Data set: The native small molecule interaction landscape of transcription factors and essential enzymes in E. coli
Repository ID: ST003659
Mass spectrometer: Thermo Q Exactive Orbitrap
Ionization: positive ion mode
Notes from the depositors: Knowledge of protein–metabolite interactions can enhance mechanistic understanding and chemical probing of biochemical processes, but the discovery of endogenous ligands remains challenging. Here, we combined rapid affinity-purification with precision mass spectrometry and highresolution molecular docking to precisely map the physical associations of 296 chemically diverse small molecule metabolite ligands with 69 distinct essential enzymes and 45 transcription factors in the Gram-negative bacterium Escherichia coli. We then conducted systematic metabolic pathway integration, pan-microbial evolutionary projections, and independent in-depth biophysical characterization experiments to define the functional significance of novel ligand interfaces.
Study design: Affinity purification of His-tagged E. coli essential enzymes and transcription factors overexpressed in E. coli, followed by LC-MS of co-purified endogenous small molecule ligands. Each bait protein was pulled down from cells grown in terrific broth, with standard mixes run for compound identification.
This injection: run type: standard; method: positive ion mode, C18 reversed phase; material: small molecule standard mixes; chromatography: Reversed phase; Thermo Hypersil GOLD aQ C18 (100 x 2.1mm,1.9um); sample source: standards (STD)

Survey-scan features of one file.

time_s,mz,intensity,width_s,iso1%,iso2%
417,375.220,7.6e4,15,-,-
417,354.326,5.7e4,51,-,-
417,516.320,5.2e4,25,-,-
417,457.314,4.3e4,30,-,-
417,531.386,4.0e4,20,-,-
417,309.241,3.8e4,10,-,-
417,193.159,3.8e4,18,-,-
417,211.206,3.6e4,7,-,-
418,381.316,2.3e5,31,26,-
418,329.242,2.1e5,4,-,-
418,623.469,1.4e5,4,-,-
418,407.185,1.3e5,7,-,-
418,403.251,9.6e4,5,-,-
418,243.232,9.5e4,7,-,-
418,402.243,8.2e4,7,-,-
418,444.254,7.4e4,4,-,-
418,366.222,7.4e4,5,-,-
418,489.428,7.0e4,13,-,-
418,337.183,6.9e4,9,-,-
418,417.211,6.6e4,8,-,-
418,658.292,5.6e4,8,-,-
418,369.228,5.3e4,4,-,-
418,221.154,4.3e4,15,-,-
419,346.322,4.3e4,13,-,-
419,367.357,4.0e4,39,-,-
419,217.019,3.6e4,7,-,-
419,425.324,3.6e4,18,-,-
420,437.435,2.1e5,10,34,-
420,259.245,4.7e4,9,-,-
421,397.311,1.5e5,8,-,-
421,494.350,8.6e4,5,-,-
421,271.227,4.1e4,12,-,-
422,430.914,2.0e5,4,-,-
422,362.926,1.7e5,5,-,-
422,158.964,1.7e5,14,-,-
422,806.507,1.7e5,5,61,-
422,321.315,1.5e5,6,-,-
422,193.131,1.2e5,9,-,-
422,353.285,1.1e5,62,-,-
422,623.386,1.1e5,5,-,-
422,383.294,1.0e5,9,-,-
422,433.352,8.8e4,45,-,-
422,361.328,7.8e4,5,-,-
422,467.372,5.2e4,6,-,-
422,365.340,4.3e4,51,-,-
422,253.180,3.6e4,5,-,-
422,431.373,3.3e4,4,-,-
423,369.336,2.0e5,6,-,-
423,419.337,1.8e5,41,-,-
423,626.215,1.7e5,5,59,-
423,427.360,1.3e5,47,-,-
423,497.149,1.1e5,8,-,-
423,387.347,9.1e4,5,-,-
423,269.284,5.7e4,43,-,-
423,442.407,4.5e4,31,-,-
423,383.369,4.2e4,10,-,-
424,507.477,6.3e4,19,-,-
424,553.531,5.5e4,6,-,-
424,654.332,3.4e4,7,-,-
425,533.454,6.4e4,11,-,-
425,367.338,6.2e4,49,-,-
425,325.163,4.1e4,13,-,-
425,221.117,4.0e4,8,-,-
425,505.461,3.8e4,9,-,-
426,550.382,1.1e5,5,-,-
426,275.164,4.7e4,31,-,-
426,247.241,3.6e4,11,-,-
427,555.307,1.8e5,5,42,-
427,309.105,1.4e5,5,-,-
427,577.217,1.0e5,5,-,-
427,535.345,9.2e4,6,-,-
427,787.599,8.9e4,6,57,-
427,499.827,5.5e4,129,-,-
427,297.131,4.7e4,21,-,-
427,325.310,4.5e4,7,-,-
427,438.324,4.4e4,6,-,-
427,428.363,3.9e4,12,-,-
427,415.342,3.6e4,8,-,-
428,185.153,3.8e4,4,-,-
428,245.078,3.7e4,9,-,-
428,644.494,3.5e4,10,-,-
428,309.278,3.4e4,7,-,-
428,163.148,3.2e4,7,-,-
429,573.497,6.1e4,16,-,-
429,433.331,3.6e4,12,-,-
429,183.138,3.4e4,9,-,-
430,345.319,1.9e5,45,-,-
430,551.516,1.9e5,17,38,-
430,351.305,1.6e5,6,-,-
430,293.245,1.6e5,5,-,-
430,366.372,9.6e4,5,-,-
430,657.603,8.9e4,32,54,-
430,360.336,7.4e4,37,-,-
430,671.618,6.6e4,31,-,-
430,401.327,5.1e4,35,-,-
431,692.522,9.0e4,98,-,-
431,420.340,4.9e4,25,-,-
431,335.219,3.9e4,23,-,-
432,327.337,8.7e4,27,-,-
432,169.122,3.8e4,30,-,-
432,393.371,3.3e4,15,-,-
433,695.443,9.6e4,5,-,-
433,394.353,3.7e4,13,-,-
433,467.875,3.7e4,12,-,-
434,395.334,6.0e4,88,-,-
434,475.425,5.0e4,5,-,-
434,350.946,3.7e4,9,-,-
435,609.291,1.4e5,6,-,-
435,680.513,1.4e5,136,-,-
435,407.313,4.4e4,8,-,-
435,349.181,4.1e4,10,-,-
435,271.226,3.9e4,12,-,-
436,384.337,1.2e5,56,-,-
436,696.474,9.0e4,4,-,-
436,429.373,8.3e4,6,-,-
436,671.468,6.0e4,6,-,-
436,233.153,5.1e4,19,-,-
436,341.158,4.5e4,20,-,-
436,332.322,4.4e4,12,-,-
436,181.049,4.1e4,9,-,-
436,367.283,3.9e4,6,-,-
436,329.158,3.8e4,13,-,-
436,309.240,3.8e4,15,-,-
437,405.303,9.7e4,6,-,-
437,701.431,7.6e4,5,-,-
437,223.205,4.4e4,27,-,-
437,221.190,4.4e4,28,-,-
437,218.868,4.1e4,6,-,-
437,441.318,3.3e4,6,-,-
438,561.486,8.2e4,14,-,-
438,701.235,6.5e4,4,-,-
438,330.336,5.0e4,13,-,-
438,165.127,4.0e4,9,-,-
438,379.320,3.5e4,11,-,-
439,647.458,2.1e5,18,51,-
439,647.422,1.6e5,6,-,-
439,627.285,1.1e5,7,-,-
439,421.329,9.8e4,16,-,-
439,386.334,7.5e4,74,-,-
439,700.233,7.3e4,5,-,-
439,498.901,6.6e4,9,-,-
439,284.331,6.4e4,61,-,-
439,439.340,5.6e4,53,-,-
439,287.276,5.4e4,32,-,-
439,281.266,4.5e4,27,-,-
439,291.194,4.0e4,22,-,-
439,207.174,3.8e4,11,-,-
440,653.547,6.8e4,11,-,-
440,443.298,6.8e4,44,-,-
440,316.312,6.3e4,34,-,-
440,888.982,4.2e4,7,-,-
440,291.273,4.1e4,11,-,-
440,355.272,3.9e4,22,-,-
441,531.474,8.1e4,6,-,-
441,670.466,7.7e4,4,-,-
442,649.401,1.3e5,8,39,-
442,693.524,8.3e4,29,-,-
442,265.104,5.0e4,15,-,-
442,269.283,4.6e4,17,-,-
442,223.094,4.2e4,20,-,-
442,245.229,4.2e4,7,-,-
442,291.230,3.9e4,11,-,-
442,185.114,3.9e4,7,-,-
442,327.078,3.7e4,13,-,-
443,605.300,1.5e5,8,37,-
443,624.642,8.7e4,16,-,-
443,223.133,4.3e4,33,-,-
443,247.169,4.0e4,11,-,-
443,335.219,3.9e4,27,-,-
444,239.095,1.8e5,6,-,-
444,666.687,1.2e5,18,55,-
444,903.903,8.2e4,19,84,-
444,241.037,5.3e4,4,-,-
444,667.659,5.2e4,8,-,-
444,531.387,4.8e4,40,-,-
444,270.279,4.2e4,4,-,-
444,245.099,4.1e4,11,-,-
445,221.084,2.1e5,6,-,-
445,299.061,1.7e5,9,-,-
445,295.103,1.7e5,5,-,-
445,444.140,1.4e5,4,-,-
445,413.362,1.3e5,102,-,-
445,225.043,9.5e4,5,-,-
445,281.051,9.1e4,6,-,-
445,636.533,4.2e4,40,-,-
445,381.188,3.8e4,21,-,-
446,400.350,2.0e5,70,-,-
446,479.482,1.9e5,11,39,-
446,942.582,1.4e5,5,65,-
446,309.326,8.9e4,24,-,-
446,549.523,6.9e4,11,-,-
446,389.268,5.1e4,39,-,-
446,369.352,5.0e4,7,-,-
446,279.194,4.5e4,110,-,-
446,167.143,4.4e4,15,-,-
446,183.138,4.0e4,9,-,-
446,257.247,3.9e4,24,-,-
447,301.292,1.1e5,64,-,-
447,660.533,1.0e5,100,-,-
447,304.300,9.7e4,59,-,-
447,575.501,6.0e4,8,-,-
447,437.360,5.9e4,6,-,-
447,341.323,4.9e4,41,-,-
447,291.194,4.4e4,49,-,-
447,350.946,3.4e4,7,-,-
448,581.525,2.3e5,11,35,-
448,469.329,1.2e5,7,-,-
448,603.507,7.5e4,15,-,-
448,601.528,7.0e4,29,-,-
448,425.362,5.7e4,14,-,-
448,307.189,5.3e4,166,-,-
448,335.183,4.2e4,30,-,-
448,215.088,4.0e4,8,-,-
448,161.096,3.7e4,16,-,-
449,579.547,2.1e5,16,37,-
449,397.349,2.1e5,71,-,-
449,197.117,4.3e4,61,-,-
449,192.972,4.0e4,17,-,-
450,627.285,5.9e4,4,-,-
451,268.271,3.8e4,8,-,-
451,167.034,3.3e4,10,-,-
453,696.269,6.8e4,5,-,-
453,181.050,3.2e4,8,-,-
454,368.388,6.0e4,7,-,-
454,353.157,4.2e4,36,-,-
454,281.211,3.8e4,18,-,-
455,753.427,7.7e4,22,-,-
455,280.162,5.4e4,16,-,-
456,607.564,4.7e4,12,-,-
456,207.174,4.4e4,10,-,-
456,283.226,3.8e4,12,-,-
457,223.206,4.2e4,45,-,-
458,321.277,1.3e5,7,-,-
458,531.408,9.4e4,5,-,-
458,362.926,8.6e4,8,-,-
458,201.073,3.9e4,38,-,-
458,257.151,3.6e4,7,-,-
459,609.600,2.2e5,6,40,-
459,503.455,1.9e5,7,32,-
459,398.353,7.6e4,52,-,-
459,553.390,5.4e4,4,-,-
459,661.536,5.3e4,54,-,-
459,349.182,4.6e4,4,-,-
459,467.875,4.1e4,13,-,-
459,439.381,3.8e4,11,-,-
459,291.230,3.6e4,7,-,-
460,357.354,6.7e4,129,-,-
460,431.373,6.6e4,55,-,-
460,253.104,4.2e4,24,-,-
461,586.437,1.5e5,5,-,-
461,235.133,4.7e4,60,-,-
461,193.159,3.9e4,8,-,-
461,309.278,3.3e4,8,-,-
462,640.231,1.4e5,9,-,-
462,484.472,1.1e5,16,-,-
462,642.233,6.6e4,4,-,-
462,931.030,5.1e4,8,-,-
462,385.292,4.6e4,24,-,-
462,355.272,4.5e4,14,-,-
462,399.199,3.8e4,9,-,-
463,655.317,1.6e5,5,-,-
463,670.438,1.3e5,8,44,-
464,603.532,7.1e4,18,-,-
464,614.572,6.9e4,17,-,-
464,683.434,6.1e4,6,-,-
464,315.156,5.9e4,92,-,-
464,269.283,4.6e4,12,-,-
464,211.094,4.4e4,9,-,-
464,191.179,4.0e4,8,-,-
464,277.141,4.0e4,21,-,-
464,185.153,3.8e4,19,-,-
465,369.122,2.2e5,6,-,-
465,239.095,2.1e5,5,-,-
465,295.103,1.2e5,6,-,-
465,443.140,9.2e4,6,-,-
465,517.159,9.2e4,5,-,-
465,712.486,7.5e4,5,-,-
465,449.361,6.4e4,23,-,-
465,642.408,6.2e4,5,-,-
465,225.043,6.2e4,6,-,-
465,547.490,5.6e4,34,-,-
465,901.805,4.9e4,45,-,-
465,281.050,4.8e4,4,-,-
465,698.470,4.2e4,7,-,-
466,698.499,6.7e4,4,-,-
466,257.247,4.1e4,8,-,-
466,177.055,3.3e4,11,-,-
467,607.390,1.7e5,13,34,-
467,573.521,4.9e4,6,-,-
467,267.232,4.5e4,46,-,-
467,367.172,4.1e4,9,-,-
467,323.183,3.9e4,16,-,-
467,394.353,3.8e4,13,-,-
468,335.183,3.8e4,23,-,-
469,658.293,9.8e4,6,-,-
470,677.334,1.9e5,5,-,-
470,760.233,1.6e5,6,-,-
470,383.204,5.1e4,67,-,-
470,285.131,4.4e4,17,-,-
470,239.089,3.2e4,8,-,-
471,368.388,6.3e4,4,-,-
471,495.489,6.2e4,6,-,-
471,209.078,5.7e4,113,-,-
471,381.188,4.6e4,20,-,-
472,526.483,5.8e4,4,-,-
472,163.075,4.4e4,33,-,-
472,445.120,4.2e4,30,-,-
472,617.548,3.9e4,10,-,-
473,643.372,1.6e5,17,43,-
473,631.538,8.5e4,19,-,-
473,211.206,4.1e4,10,-,-
473,555.526,3.9e4,7,-,-
473,273.109,3.8e4,43,-,-
474,609.557,2.0e5,17,39,-
474,521.529,1.5e5,10,39,-
474,607.579,8.8e4,22,-,-
474,623.386,7.7e4,5,-,-
474,207.174,4.3e4,32,-,-
474,372.348,3.6e4,10,-,-
475,546.488,1.4e5,46,-,-
475,245.078,4.4e4,32,-,-
475,347.183,4.3e4,35,-,-
475,325.272,3.9e4,27,-,-
475,571.460,3.7e4,11,-,-
475,355.173,3.7e4,13,-,-
476,389.326,5.2e4,126,-,-
476,294.957,4.8e4,24,-,-
476,271.227,4.2e4,19,-,-
476,312.326,4.0e4,11,-,-
476,557.209,3.2e4,10,-,-
477,595.587,5.0e4,26,-,-
477,291.157,3.9e4,13,-,-
478,192.972,4.4e4,26,-,-
478,318.241,4.2e4,17,-,-
478,339.142,4.1e4,16,-,-
478,337.272,3.7e4,24,-,-
478,271.115,3.6e4,9,-,-
480,601.528,4.0e4,4,-,-
480,311.220,4.0e4,29,-,-
480,169.122,3.9e4,18,-,-
481,283.226,3.7e4,9,-,-
482,430.380,7.7e4,5,-,-
482,327.307,7.6e4,94,-,-
482,287.276,4.7e4,19,-,-
482,655.648,4.5e4,9,-,-
482,628.499,3.9e4,20,-,-
482,469.392,3.6e4,12,-,-
482,889.987,3.2e4,9,-,-
483,331.320,2.0e5,108,-,-
483,429.373,5.6e4,16,-,-
483,399.199,4.2e4,17,-,-
483,235.206,4.1e4,25,-,-
483,177.055,3.6e4,13,-,-
483,281.210,3.5e4,7,-,-
485,254.247,1.0e5,7,-,-
485,428.381,8.8e4,82,-,-
485,567.555,7.8e4,9,-,-
485,973.895,4.5e4,20,-,-
485,281.266,3.8e4,24,-,-
486,269.174,3.5e4,20,-,-
487,629.192,1.2e5,5,57,-
487,225.043,4.3e4,6,-,-
487,211.094,4.3e4,18,-,-
487,155.107,3.9e4,43,-,-
487,567.213,3.6e4,10,-,-
488,644.494,3.6e4,6,-,-
489,327.178,4.1e4,40,-,-
489,265.142,4.0e4,39,-,-
489,177.127,3.6e4,6,-,-
490,327.326,7.8e4,9,-,-
490,945.047,4.3e4,7,-,-
490,698.368,4.1e4,6,-,-
490,860.952,3.9e4,18,-,-
490,369.188,3.6e4,11,-,-
491,683.349,1.4e5,6,-,-
491,467.875,4.1e4,28,-,-
492,161.096,3.5e4,5,-,-
493,551.551,7.4e4,70,-,-
493,180.102,4.2e4,21,-,-
493,271.115,3.7e4,8,-,-
494,283.153,5.5e4,55,-,-
495,710.285,2.0e5,6,-,-
495,654.646,1.9e5,44,-,-
495,905.756,8.0e4,84,84,-
495,917.016,6.3e4,28,76,-
495,347.183,4.9e4,13,-,-
495,494.191,4.3e4,7,-,-
496,513.232,6.0e4,56,-,-
496,221.190,4.8e4,70,-,-
496,522.350,4.0e4,8,-,-
497,741.465,1.5e5,5,-,-
497,528.498,1.4e5,17,53,-
497,663.906,1.4e5,7,-,-
497,441.266,9.7e4,6,-,-
497,201.073,6.3e4,28,-,-
497,239.200,5.4e4,213,-,-
497,193.159,5.0e4,30,-,-
497,277.141,4.6e4,44,-,-
497,369.352,4.4e4,12,-,-
497,247.169,4.3e4,29,-,-
